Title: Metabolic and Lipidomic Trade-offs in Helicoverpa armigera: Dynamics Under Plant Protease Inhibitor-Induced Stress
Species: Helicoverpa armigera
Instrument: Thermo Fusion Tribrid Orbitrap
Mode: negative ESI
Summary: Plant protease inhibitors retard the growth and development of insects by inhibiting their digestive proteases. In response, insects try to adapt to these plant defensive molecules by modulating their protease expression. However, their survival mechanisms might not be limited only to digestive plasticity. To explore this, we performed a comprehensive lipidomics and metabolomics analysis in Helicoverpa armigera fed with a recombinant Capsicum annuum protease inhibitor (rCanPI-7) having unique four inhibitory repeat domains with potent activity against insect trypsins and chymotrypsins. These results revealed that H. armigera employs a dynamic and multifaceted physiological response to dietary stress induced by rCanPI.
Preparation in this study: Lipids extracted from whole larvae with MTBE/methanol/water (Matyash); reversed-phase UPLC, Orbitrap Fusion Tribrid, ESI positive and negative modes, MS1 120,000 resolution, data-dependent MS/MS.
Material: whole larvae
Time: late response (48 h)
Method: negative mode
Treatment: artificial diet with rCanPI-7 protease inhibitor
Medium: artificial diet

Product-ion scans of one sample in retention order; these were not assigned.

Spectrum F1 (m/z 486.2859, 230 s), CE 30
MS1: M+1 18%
mz:173.490, height:1
mz:486.286, height:100

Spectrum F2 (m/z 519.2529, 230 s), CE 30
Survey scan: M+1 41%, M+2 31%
mz:77.881, height:69
mz:124.082, height:63
mz:144.867, height:75
mz:194.208, height:68
mz:196.154, height:77
mz:225.012, height:63
mz:236.154, height:69
mz:383.293, height:100

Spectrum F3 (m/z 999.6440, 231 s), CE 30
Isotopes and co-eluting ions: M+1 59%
mz:281.249, height:100
mz:478.294, height:31

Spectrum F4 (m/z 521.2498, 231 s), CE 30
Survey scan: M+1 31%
mz:152.996, height:100
mz:193.934, height:93
mz:271.232, height:89
mz:510.864, height:83

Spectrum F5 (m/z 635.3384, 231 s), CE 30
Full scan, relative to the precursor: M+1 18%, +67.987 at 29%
mz:75.914, height:5
mz:82.025, height:5
mz:112.986, height:100
mz:113.989, height:13
mz:269.719, height:5
mz:276.899, height:5
mz:397.336, height:5
mz:504.653, height:5
mz:531.067, height:6
mz:571.117, height:6
mz:620.187, height:5
mz:621.838, height:6
mz:631.342, height:7

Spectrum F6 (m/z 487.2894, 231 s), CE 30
mz:79.081, height:2
mz:152.118, height:2
mz:159.208, height:2
mz:250.122, height:2
mz:279.233, height:4
mz:355.809, height:2
mz:382.974, height:2
mz:406.772, height:2
mz:487.289, height:100

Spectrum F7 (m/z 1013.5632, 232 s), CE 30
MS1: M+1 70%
mz:76.967, height:87
mz:93.938, height:76
mz:246.792, height:81
mz:377.041, height:91
mz:407.192, height:85
mz:545.408, height:85
mz:549.690, height:100

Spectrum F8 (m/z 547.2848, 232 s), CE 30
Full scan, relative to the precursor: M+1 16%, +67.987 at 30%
mz:281.249, height:31
mz:282.252, height:100
mz:479.297, height:18

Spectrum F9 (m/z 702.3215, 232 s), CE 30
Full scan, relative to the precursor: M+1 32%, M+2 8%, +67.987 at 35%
mz:112.986, height:100

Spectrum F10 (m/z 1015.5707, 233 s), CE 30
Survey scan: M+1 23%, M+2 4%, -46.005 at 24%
mz:142.095, height:72
mz:147.935, height:73
mz:148.095, height:83
mz:166.882, height:70
mz:190.827, height:65
mz:405.744, height:100
mz:405.798, height:73
mz:503.182, height:94
mz:646.253, height:82
mz:660.658, height:80
mz:736.007, height:76

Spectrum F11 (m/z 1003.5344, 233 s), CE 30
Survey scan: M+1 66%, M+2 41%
mz:104.121, height:83
mz:128.889, height:78
mz:147.136, height:73
mz:163.133, height:67
mz:376.828, height:74
mz:408.389, height:100
mz:466.539, height:76
mz:733.254, height:86
mz:967.738, height:82
mz:993.523, height:80

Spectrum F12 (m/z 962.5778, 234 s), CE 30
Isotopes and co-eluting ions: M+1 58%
mz:196.038, height:4
mz:281.249, height:100
mz:478.294, height:21

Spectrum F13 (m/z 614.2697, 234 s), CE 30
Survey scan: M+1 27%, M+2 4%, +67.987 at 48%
mz:196.038, height:5
mz:281.249, height:100
mz:478.294, height:52

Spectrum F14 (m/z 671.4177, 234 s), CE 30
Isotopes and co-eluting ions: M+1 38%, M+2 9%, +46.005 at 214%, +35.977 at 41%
mz:177.076, height:15
mz:250.095, height:4
mz:262.053, height:4
mz:277.181, height:18
mz:395.244, height:100
mz:409.222, height:4
mz:653.406, height:14

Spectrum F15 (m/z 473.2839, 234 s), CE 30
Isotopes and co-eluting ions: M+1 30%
mz:79.021, height:3
mz:109.958, height:3
mz:126.101, height:2
mz:198.064, height:2
mz:233.162, height:3
mz:243.852, height:3
mz:269.213, height:4
mz:473.283, height:100

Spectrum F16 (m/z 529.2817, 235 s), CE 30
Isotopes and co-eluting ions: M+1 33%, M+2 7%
mz:93.085, height:85
mz:154.941, height:88
mz:158.910, height:80
mz:196.074, height:86
mz:210.148, height:95
mz:297.058, height:90
mz:340.778, height:87
mz:379.091, height:99
mz:520.417, height:100

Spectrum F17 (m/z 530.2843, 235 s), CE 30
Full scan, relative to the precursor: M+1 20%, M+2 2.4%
mz:182.853, height:81
mz:193.989, height:95
mz:232.153, height:80
mz:248.203, height:82
mz:251.302, height:74
mz:326.275, height:85
mz:334.020, height:100
mz:425.158, height:83
mz:464.774, height:83
mz:499.767, height:83

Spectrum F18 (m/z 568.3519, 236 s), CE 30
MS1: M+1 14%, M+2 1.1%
mz:224.070, height:5
mz:281.249, height:92
mz:282.252, height:94
mz:283.255, height:100
mz:507.329, height:4
mz:508.332, height:33

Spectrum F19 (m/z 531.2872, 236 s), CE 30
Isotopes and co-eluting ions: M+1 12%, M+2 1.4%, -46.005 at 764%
mz:104.856, height:38
mz:117.893, height:43
mz:144.929, height:41
mz:176.794, height:49
mz:378.862, height:42
mz:485.282, height:100

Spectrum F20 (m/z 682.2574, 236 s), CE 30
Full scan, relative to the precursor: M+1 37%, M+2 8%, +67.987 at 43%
mz:90.935, height:5
mz:112.985, height:6
mz:127.122, height:4
mz:196.038, height:8
mz:250.236, height:4
mz:281.249, height:100
mz:430.850, height:4
mz:478.294, height:68

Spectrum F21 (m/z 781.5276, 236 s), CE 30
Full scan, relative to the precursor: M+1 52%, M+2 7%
mz:297.244, height:100

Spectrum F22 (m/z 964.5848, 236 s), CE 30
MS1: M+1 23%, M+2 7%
mz:151.042, height:11
mz:168.991, height:12
mz:196.038, height:14
mz:229.246, height:14
mz:274.025, height:12
mz:281.249, height:100
mz:282.252, height:68
mz:316.358, height:11
mz:407.171, height:14
mz:438.123, height:13
mz:453.451, height:12
mz:558.685, height:11
mz:706.627, height:12
mz:852.377, height:16

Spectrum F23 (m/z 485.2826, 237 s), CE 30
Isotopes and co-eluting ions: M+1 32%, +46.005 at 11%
mz:485.200, height:1
mz:485.283, height:100
mz:485.347, height:1
mz:485.366, height:1

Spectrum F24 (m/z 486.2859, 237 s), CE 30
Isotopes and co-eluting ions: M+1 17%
mz:173.483, height:1
mz:173.493, height:1
mz:486.286, height:100

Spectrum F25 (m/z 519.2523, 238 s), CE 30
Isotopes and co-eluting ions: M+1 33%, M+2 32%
mz:111.112, height:36
mz:135.892, height:33
mz:160.042, height:36
mz:295.983, height:35
mz:367.395, height:36
mz:383.293, height:100

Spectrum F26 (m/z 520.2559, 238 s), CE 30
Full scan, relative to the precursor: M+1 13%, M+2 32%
mz:80.108, height:23
mz:145.880, height:24
mz:152.996, height:100
mz:216.074, height:23
mz:255.234, height:56

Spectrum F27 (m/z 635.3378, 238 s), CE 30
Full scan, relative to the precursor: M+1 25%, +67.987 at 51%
mz:112.986, height:100
mz:155.001, height:6
mz:179.171, height:6
mz:215.768, height:6
mz:235.806, height:6
mz:300.712, height:7
mz:506.125, height:7

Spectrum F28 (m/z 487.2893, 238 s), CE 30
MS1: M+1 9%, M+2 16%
mz:213.762, height:2
mz:224.072, height:3
mz:403.242, height:3
mz:487.289, height:100

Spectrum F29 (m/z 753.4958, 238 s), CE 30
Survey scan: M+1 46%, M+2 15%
mz:223.207, height:6
mz:269.212, height:100

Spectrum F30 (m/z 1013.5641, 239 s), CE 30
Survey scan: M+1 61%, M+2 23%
mz:78.960, height:65
mz:219.259, height:77
mz:257.059, height:81
mz:274.266, height:85
mz:388.138, height:85
mz:642.432, height:100
mz:881.154, height:90

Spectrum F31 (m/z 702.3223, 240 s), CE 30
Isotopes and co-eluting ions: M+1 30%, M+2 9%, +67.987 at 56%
mz:112.986, height:100

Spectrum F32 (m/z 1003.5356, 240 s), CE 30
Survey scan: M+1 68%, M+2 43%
mz:169.995, height:70
mz:229.166, height:68
mz:242.874, height:68
mz:407.321, height:89
mz:407.361, height:67
mz:488.321, height:100
mz:666.443, height:96
mz:778.986, height:78
mz:821.819, height:79
mz:928.743, height:84

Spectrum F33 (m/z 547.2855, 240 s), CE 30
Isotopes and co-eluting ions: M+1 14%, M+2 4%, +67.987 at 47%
mz:196.038, height:4
mz:281.249, height:35
mz:282.252, height:100
mz:479.299, height:16

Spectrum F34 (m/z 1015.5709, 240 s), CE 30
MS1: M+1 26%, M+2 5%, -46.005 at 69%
mz:86.938, height:81
mz:89.064, height:73
mz:95.888, height:69
mz:301.017, height:74
mz:335.003, height:81
mz:382.044, height:81
mz:407.368, height:100
mz:466.404, height:78
mz:604.304, height:91

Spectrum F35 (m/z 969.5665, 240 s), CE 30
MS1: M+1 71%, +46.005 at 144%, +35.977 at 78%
mz:148.822, height:6
mz:148.828, height:5
mz:148.835, height:11
mz:148.841, height:4
mz:148.846, height:5
mz:485.283, height:100

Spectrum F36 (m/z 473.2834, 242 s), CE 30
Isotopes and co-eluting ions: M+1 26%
mz:92.057, height:2
mz:127.998, height:3
mz:158.101, height:3
mz:243.177, height:3
mz:247.308, height:3
mz:259.966, height:3
mz:269.213, height:5
mz:336.680, height:3
mz:473.283, height:100

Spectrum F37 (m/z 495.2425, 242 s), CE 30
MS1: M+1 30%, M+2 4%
mz:79.957, height:6
mz:84.101, height:5
mz:90.931, height:5
mz:97.126, height:5
mz:192.030, height:5
mz:228.968, height:5
mz:236.780, height:6
mz:279.233, height:94
mz:409.004, height:7
mz:495.243, height:100

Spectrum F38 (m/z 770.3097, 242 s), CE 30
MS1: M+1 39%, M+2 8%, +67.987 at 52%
mz:96.094, height:5
mz:112.985, height:100
mz:154.815, height:5
mz:180.973, height:7
mz:238.750, height:5
mz:466.923, height:5
mz:502.972, height:6
mz:644.263, height:6

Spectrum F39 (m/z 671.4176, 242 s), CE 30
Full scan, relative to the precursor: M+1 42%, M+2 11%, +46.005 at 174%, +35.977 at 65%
mz:78.068, height:9
mz:109.126, height:10
mz:277.181, height:24
mz:307.874, height:10
mz:395.244, height:100
mz:454.915, height:12

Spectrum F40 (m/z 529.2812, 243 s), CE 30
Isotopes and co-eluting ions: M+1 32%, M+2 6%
mz:101.061, height:93
mz:228.139, height:100
mz:261.832, height:92
mz:262.941, height:89
mz:311.100, height:85

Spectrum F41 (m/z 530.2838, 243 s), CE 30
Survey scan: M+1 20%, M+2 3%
mz:85.045, height:60
mz:169.066, height:100
mz:368.845, height:70
mz:418.292, height:64
mz:439.780, height:69

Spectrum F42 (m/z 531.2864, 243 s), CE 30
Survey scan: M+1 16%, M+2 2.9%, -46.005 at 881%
mz:83.973, height:23
mz:157.801, height:26
mz:174.956, height:100
mz:190.928, height:34
mz:202.167, height:26
mz:351.290, height:23
mz:440.477, height:31
mz:485.285, height:56

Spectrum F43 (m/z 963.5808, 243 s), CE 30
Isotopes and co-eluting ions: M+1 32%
mz:126.859, height:6
mz:196.038, height:8
mz:222.193, height:7
mz:281.249, height:100
mz:282.252, height:56
mz:286.858, height:7
mz:409.490, height:9
mz:465.669, height:7
mz:478.292, height:12
mz:479.298, height:12
mz:530.664, height:6
mz:586.785, height:7
mz:773.579, height:7
mz:816.528, height:9

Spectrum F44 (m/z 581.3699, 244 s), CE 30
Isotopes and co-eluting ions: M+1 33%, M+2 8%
mz:214.060, height:23
mz:221.225, height:22
mz:260.028, height:21
mz:392.117, height:21
mz:407.171, height:27
mz:435.681, height:24
mz:485.283, height:100
mz:511.241, height:22

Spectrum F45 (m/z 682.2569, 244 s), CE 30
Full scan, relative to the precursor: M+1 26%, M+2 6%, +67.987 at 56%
mz:79.031, height:4
mz:112.985, height:12
mz:132.902, height:4
mz:144.926, height:5
mz:146.996, height:5
mz:179.996, height:5
mz:196.038, height:8
mz:262.118, height:6
mz:281.249, height:100
mz:351.350, height:5
mz:457.157, height:4
mz:478.294, height:70

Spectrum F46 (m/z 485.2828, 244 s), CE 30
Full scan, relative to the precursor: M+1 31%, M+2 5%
mz:485.200, height:1
mz:485.283, height:100
mz:485.366, height:1

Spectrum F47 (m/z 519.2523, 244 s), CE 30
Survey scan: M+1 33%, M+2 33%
mz:95.069, height:90
mz:138.097, height:90
mz:189.082, height:81
mz:383.292, height:100
mz:409.665, height:91

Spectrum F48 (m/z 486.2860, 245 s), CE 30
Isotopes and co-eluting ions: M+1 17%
mz:173.488, height:3
mz:486.286, height:100

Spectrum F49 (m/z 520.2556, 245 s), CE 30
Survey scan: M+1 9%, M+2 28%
mz:115.915, height:23
mz:131.146, height:27
mz:152.996, height:100
mz:237.035, height:22
mz:246.019, height:24
mz:255.234, height:37
mz:268.304, height:24
mz:306.031, height:24
mz:322.964, height:27

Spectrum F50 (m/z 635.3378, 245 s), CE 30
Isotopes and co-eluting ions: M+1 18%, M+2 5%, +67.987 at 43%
mz:112.986, height:100
mz:114.106, height:8
mz:152.947, height:7
mz:169.921, height:7
mz:218.177, height:7
mz:236.184, height:9
mz:252.719, height:7
mz:336.879, height:8
mz:343.876, height:8
mz:370.992, height:7
mz:462.432, height:8
mz:465.732, height:9
mz:480.131, height:9
mz:574.398, height:8

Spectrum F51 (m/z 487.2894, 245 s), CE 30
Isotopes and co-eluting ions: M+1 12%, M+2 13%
mz:107.135, height:2
mz:158.967, height:2
mz:172.011, height:2
mz:217.111, height:2
mz:232.956, height:2
mz:245.874, height:2
mz:396.488, height:2
mz:409.954, height:3
mz:487.289, height:100

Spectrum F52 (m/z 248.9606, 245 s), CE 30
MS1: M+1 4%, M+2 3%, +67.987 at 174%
mz:84.107, height:4
mz:112.986, height:100
mz:205.997, height:4
mz:211.036, height:5

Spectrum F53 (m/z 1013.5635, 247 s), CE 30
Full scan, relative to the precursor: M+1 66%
mz:161.874, height:93
mz:182.003, height:80
mz:592.042, height:97
mz:655.367, height:86
mz:895.301, height:100
mz:916.492, height:97
mz:959.803, height:93

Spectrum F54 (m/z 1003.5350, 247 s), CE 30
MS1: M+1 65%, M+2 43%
mz:77.454, height:19
mz:82.211, height:22
mz:86.850, height:20
mz:98.320, height:18
mz:109.243, height:21
mz:119.587, height:22
mz:131.064, height:22
mz:173.482, height:33
mz:173.491, height:100
mz:479.674, height:24
mz:602.739, height:23

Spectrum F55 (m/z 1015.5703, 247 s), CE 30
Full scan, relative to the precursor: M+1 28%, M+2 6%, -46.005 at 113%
mz:86.078, height:79
mz:92.989, height:87
mz:105.056, height:75
mz:131.052, height:100
mz:133.042, height:85
mz:136.849, height:76
mz:274.944, height:98
mz:293.993, height:79
mz:353.179, height:82
mz:381.048, height:92
mz:385.690, height:86
mz:584.209, height:85
mz:749.595, height:93
mz:916.448, height:96

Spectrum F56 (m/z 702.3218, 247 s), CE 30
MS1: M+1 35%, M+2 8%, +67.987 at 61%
mz:112.985, height:100
mz:163.851, height:4
mz:258.263, height:4
mz:272.152, height:4
mz:275.151, height:5
mz:281.249, height:4
mz:512.116, height:4

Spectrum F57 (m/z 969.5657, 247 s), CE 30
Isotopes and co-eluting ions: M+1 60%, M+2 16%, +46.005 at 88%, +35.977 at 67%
mz:485.283, height:100

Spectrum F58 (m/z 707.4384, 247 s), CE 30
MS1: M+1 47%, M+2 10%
mz:147.015, height:61
mz:185.811, height:58
mz:258.892, height:55
mz:395.242, height:100
mz:407.689, height:78
mz:598.487, height:77
mz:604.242, height:60

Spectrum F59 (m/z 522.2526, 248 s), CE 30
mz:78.959, height:6
mz:147.827, height:5
mz:148.810, height:8
mz:148.816, height:7
mz:148.822, height:9
mz:148.827, height:9
mz:148.834, height:25
mz:148.840, height:9
mz:148.846, height:9
mz:148.852, height:9
mz:152.996, height:100
mz:219.172, height:6
mz:345.027, height:5
mz:435.253, height:20

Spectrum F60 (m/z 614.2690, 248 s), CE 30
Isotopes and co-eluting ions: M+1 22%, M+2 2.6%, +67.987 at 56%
mz:281.249, height:100
mz:478.294, height:49
